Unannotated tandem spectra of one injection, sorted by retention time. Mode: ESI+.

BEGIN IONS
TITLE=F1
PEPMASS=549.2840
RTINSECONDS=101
59.063 73
125.000 15
184.072 438
504.346 68
505.258 15
510.357 213
515.171 58
517.373 258
522.356 999
549.283 282
END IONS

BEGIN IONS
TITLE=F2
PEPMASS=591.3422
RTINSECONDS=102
149.023 340
205.086 263
279.161 618
522.359 999
533.288 444
549.287 490
550.305 370
557.297 680
574.322 247
591.344 659
END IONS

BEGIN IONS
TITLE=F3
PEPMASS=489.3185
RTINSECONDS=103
147.021 37
165.031 219
183.042 281
229.002 650
379.113 142
401.266 98
435.170 999
477.215 496
477.317 37
489.320 694
END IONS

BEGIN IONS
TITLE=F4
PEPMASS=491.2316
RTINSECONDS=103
165.030 97
183.041 210
229.002 473
379.108 142
401.264 75
417.159 39
435.169 999
477.216 322
489.317 836
491.231 121
END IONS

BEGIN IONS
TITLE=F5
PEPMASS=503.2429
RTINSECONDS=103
183.043 113
184.072 388
229.002 260
435.170 823
477.214 142
478.324 99
489.318 611
491.309 107
491.345 89
496.338 999
END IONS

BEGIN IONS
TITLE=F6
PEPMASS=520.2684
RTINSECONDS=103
119.085 176
184.072 215
229.002 150
379.112 91
435.169 663
477.224 180
478.326 90
489.320 553
496.340 999
503.246 539
END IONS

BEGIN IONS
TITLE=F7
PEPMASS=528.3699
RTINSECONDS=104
184.071 178
229.003 140
249.117 171
435.165 999
477.215 315
489.315 746
491.226 240
491.328 174
496.334 903
503.249 651
END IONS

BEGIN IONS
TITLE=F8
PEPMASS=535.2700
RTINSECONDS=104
59.063 530
146.980 137
327.293 123
435.168 155
473.264 340
489.317 100
496.340 210
503.244 135
532.336 993
535.269 999
END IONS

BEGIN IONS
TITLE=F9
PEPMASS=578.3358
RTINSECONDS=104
327.287 122
435.167 175
473.260 350
489.320 121
496.336 156
503.241 121
532.339 969
535.267 999
535.361 71
578.337 155
END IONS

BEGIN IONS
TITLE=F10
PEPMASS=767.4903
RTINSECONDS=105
133.086 30
177.111 32
301.139 22
459.280 222
532.353 13
535.268 25
579.285 19
641.485 27
658.509 999
767.485 166
END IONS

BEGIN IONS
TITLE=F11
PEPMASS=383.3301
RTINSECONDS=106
133.086 56
151.097 42
177.110 51
195.122 999
251.046 45
282.280 40
301.140 100
363.307 793
380.338 363
383.330 213
END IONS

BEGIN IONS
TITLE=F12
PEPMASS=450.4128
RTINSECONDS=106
88.113 143
195.122 928
251.051 51
301.140 280
363.313 999
365.320 54
380.340 544
383.202 109
383.330 761
433.161 74
END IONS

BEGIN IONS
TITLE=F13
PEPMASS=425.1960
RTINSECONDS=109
239.148 206
240.152 145
283.261 999
319.287 154
341.269 480
343.194 321
372.349 340
402.359 808
408.343 383
425.198 493
END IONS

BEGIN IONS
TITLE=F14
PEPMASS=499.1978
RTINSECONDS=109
239.150 470
240.149 452
283.262 999
341.264 525
372.349 316
402.354 694
408.346 412
425.199 953
425.369 503
499.202 743
END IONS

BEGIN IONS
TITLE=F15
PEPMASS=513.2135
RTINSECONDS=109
250.983 49
283.262 67
341.267 62
402.357 98
408.337 42
425.197 99
425.364 75
457.151 999
499.200 143
513.213 435
END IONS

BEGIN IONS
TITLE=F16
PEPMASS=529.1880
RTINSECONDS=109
250.984 50
283.267 38
402.359 50
425.199 61
457.151 999
473.123 125
499.197 63
513.214 354
513.364 169
529.188 141
END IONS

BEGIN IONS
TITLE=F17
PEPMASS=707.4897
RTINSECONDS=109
457.149 452
473.125 84
499.193 46
513.215 164
513.369 55
529.197 92
599.493 29
679.376 26
679.438 999
707.491 566
END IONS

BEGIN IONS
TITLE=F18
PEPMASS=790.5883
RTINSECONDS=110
133.086 35
177.112 32
457.151 28
547.329 167
591.360 34
679.441 86
707.486 112
729.535 22
746.564 999
790.587 374
END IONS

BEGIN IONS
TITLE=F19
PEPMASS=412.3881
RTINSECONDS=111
59.063 198
314.342 751
344.198 58
349.211 443
349.293 55
368.275 57
385.292 999
385.333 43
395.275 45
412.383 77
END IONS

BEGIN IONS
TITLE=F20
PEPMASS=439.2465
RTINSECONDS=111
135.079 88
165.032 242
183.040 307
229.002 643
314.344 280
349.212 188
385.295 531
412.291 88
435.170 999
439.249 362
END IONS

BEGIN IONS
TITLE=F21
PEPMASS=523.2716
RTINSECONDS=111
59.063 51
125.000 82
184.073 999
258.108 23
327.289 80
433.274 34
492.342 246
510.356 780
523.273 102
END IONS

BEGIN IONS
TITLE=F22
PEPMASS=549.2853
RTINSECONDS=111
59.063 430
119.085 44
184.072 511
327.285 84
490.237 158
492.346 282
510.354 999
523.273 237
523.335 133
532.277 82
END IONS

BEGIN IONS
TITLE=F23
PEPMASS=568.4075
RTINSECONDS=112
104.108 17
184.073 130
490.241 19
492.345 62
510.355 999
523.279 16
549.302 212
568.409 123
END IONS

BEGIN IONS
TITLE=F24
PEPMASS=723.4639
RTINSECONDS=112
133.085 26
177.112 30
371.231 24
503.306 202
510.352 13
570.459 108
635.419 108
685.511 20
702.538 999
723.466 147
END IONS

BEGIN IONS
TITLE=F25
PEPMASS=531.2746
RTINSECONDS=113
119.086 16
133.087 47
177.112 45
283.176 23
327.202 473
457.292 16
509.407 92
516.369 45
526.432 999
531.278 20
END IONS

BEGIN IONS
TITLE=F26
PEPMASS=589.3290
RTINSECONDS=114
59.063 40
263.130 12
327.287 13
473.262 153
489.234 211
531.272 87
532.334 213
547.359 119
548.311 999
589.323 194
END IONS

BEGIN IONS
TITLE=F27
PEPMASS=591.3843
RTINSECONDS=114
473.264 152
489.237 179
531.270 63
531.297 17
532.337 188
533.344 24
547.361 112
548.310 999
589.328 239
591.383 855
END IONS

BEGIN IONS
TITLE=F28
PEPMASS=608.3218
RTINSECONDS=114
104.108 27
473.264 82
489.239 108
492.284 33
532.334 99
547.356 51
548.308 629
589.325 171
591.384 999
608.322 699
END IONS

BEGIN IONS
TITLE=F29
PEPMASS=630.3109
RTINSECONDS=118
183.042 74
229.002 242
379.107 79
435.169 999
482.405 69
491.234 131
527.205 75
532.338 150
548.313 105
630.310 375
END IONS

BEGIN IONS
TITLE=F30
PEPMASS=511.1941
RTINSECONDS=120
104.108 171
105.111 50
125.000 47
184.073 999
185.076 285
328.293 62
433.155 88
455.134 94
493.348 505
511.197 137
END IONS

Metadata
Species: Mus musculus
Sample: material: retinal tissue; time: 1 year old; genotype: Abca1/Abcg1 double knockout, rod specific
Title: Metabolomics Workbench ST000682 - GNPS - Retinal tissue knockout to study efflux of cholesterol (AGCA1/G1 double KO - TY and LysM cre) - part II
